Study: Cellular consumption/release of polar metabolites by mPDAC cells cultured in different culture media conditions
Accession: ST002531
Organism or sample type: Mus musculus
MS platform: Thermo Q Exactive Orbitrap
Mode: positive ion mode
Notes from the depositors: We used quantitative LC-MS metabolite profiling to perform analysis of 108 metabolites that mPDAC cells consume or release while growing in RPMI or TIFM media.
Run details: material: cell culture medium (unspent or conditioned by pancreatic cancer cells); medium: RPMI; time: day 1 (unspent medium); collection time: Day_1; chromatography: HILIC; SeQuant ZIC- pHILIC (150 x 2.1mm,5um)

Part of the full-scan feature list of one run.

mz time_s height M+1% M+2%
662.503 481 2.8e5 - -
335.129 481 2.4e5 - -
463.986 481 2.1e5 - -
250.887 481 2.0e5 - -
523.470 481 2.0e5 - -
384.585 481 2.0e5 - -
104.427 481 1.9e5 - -
264.962 481 1.9e5 - -
506.438 481 1.9e5 - -
221.040 481 1.8e5 - -
245.197 481 1.8e5 - -
211.764 481 1.7e5 - -
149.337 481 1.7e5 - -
98.833 481 1.6e5 - -
97.533 481 1.6e5 - -
301.950 481 1.5e5 - -
85.203 481 1.4e5 - -
108.151 481 1.4e5 - -
78.099 481 1.4e5 - -
138.052 481 1.4e5 - -
102.889 481 1.4e5 - -
146.713 481 1.3e5 - -
87.603 481 1.3e5 - -
71.804 481 1.2e5 - -
75.805 481 1.2e5 - -
247.141 482 6.4e5 - -
212.140 482 5.7e5 - -
159.566 482 5.1e5 - -
424.139 482 3.9e5 - -
142.134 482 3.3e5 - -
668.229 482 2.9e5 74 -
350.419 482 2.4e5 - -
271.451 482 2.3e5 - -
464.276 482 2.3e5 - -
206.259 482 2.2e5 - -
668.205 482 2.2e5 - -
159.509 482 2.1e5 - -
261.070 482 2.1e5 - -
523.456 482 2.0e5 - -
152.945 482 2.0e5 - -
